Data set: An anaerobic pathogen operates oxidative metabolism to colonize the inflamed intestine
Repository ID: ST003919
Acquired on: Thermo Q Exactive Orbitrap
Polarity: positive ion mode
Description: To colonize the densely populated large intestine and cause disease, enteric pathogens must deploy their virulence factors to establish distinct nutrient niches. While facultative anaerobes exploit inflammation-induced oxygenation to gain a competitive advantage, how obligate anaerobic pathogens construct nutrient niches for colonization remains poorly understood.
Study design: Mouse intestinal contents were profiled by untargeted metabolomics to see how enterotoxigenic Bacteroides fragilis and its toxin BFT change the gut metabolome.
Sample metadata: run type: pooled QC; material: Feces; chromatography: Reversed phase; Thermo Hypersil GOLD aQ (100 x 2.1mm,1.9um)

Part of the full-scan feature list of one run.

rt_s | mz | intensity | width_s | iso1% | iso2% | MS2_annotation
71 | 130.0864 | 1.4e7 | 4 | - | - | C6H12NO2+
71 | 130.0976 | 5.0e6 | 4 | - | - |
71 | 156.0656 | 4.1e6 | 4 | - | - | C7H10NO3+
71 | 162.0762 | 3.7e6 | 4 | - | - |
71 | 145.1337 | 3.5e6 | 4 | - | - |
72 | 245.1497 | 1.2e7 | 4 | 13 | - | C11H21N2O4+
72 | 204.1233 | 4.9e6 | 5 | - | - | C9H18NO4+
72 | 247.1290 | 4.2e6 | 5 | - | - |
72 | 190.1076 | 3.4e6 | 10 | - | - |
73 | 188.0919 | 3.0e6 | 10 | 9 | - | C8H14NO4+
74 | 137.0460 | 1.9e7 | 6 | 6 | - |
74 | 259.1290 | 3.6e6 | 6 | 14 | - |
75 | 229.1549 | 1.1e7 | 8 | 13 | - | C11H21N2O3+
78 | 160.0606 | 4.5e6 | 5 | - | - | C6H10NO4+
80 | 118.0862 | 3.6e7 | 9 | - | - |
81 | 84.0813 | 2.3e7 | 16 | - | - |
83 | 255.1340 | 1.6e7 | 5 | - | - | C12H19N2O4+
83 | 383.2289 | 1.2e7 | 4 | - | - |
83 | 304.1504 | 1.1e7 | 5 | 11 | - | C12H22N3O6+
83 | 105.0680 | 3.5e6 | 5 | - | - |
84 | 124.0394 | 9.3e7 | 3 | 6 | - |
84 | 145.1337 | 1.1e7 | 3 | - | - |
84 | 156.0657 | 6.7e6 | 4 | - | - | C7H10NO3+
84 | 288.2031 | 6.3e6 | 4 | - | - |
84 | 144.6053 | 6.2e6 | 3 | - | - |
84 | 175.1192 | 3.8e6 | 4 | - | - |
84 | 321.1296 | 3.5e6 | 4 | - | - | C12H21N2O8+
84 | 155.0816 | 3.0e6 | 5 | - | - | C7H11N2O2+
85 | 150.0585 | 1.3e8 | 3 | 5 | 4 |
85 | 229.1550 | 1.0e8 | 3 | 11 | - |
85 | 137.0460 | 7.2e7 | 3 | 5 | - |
85 | 230.1866 | 5.0e7 | 6 | 12 | - |
85 | 303.1189 | 2.9e7 | 3 | 12 | - | C12H19N2O7+
85 | 245.1498 | 2.8e7 | 6 | 12 | - | C11H21N2O4+
85 | 133.0319 | 2.0e7 | 2 | 5 | - | C5H9O2S+
85 | 123.0553 | 1.1e7 | 3 | - | - |
85 | 301.1507 | 1.0e7 | 3 | - | - | C12H21N4O5+
85 | 204.1234 | 9.7e6 | 3 | 16 | - | C9H18NO4+
85 | 166.1209 | 9.2e6 | 2 | 21 | - |
85 | 491.2472 | 9.1e6 | 3 | 26 | - |
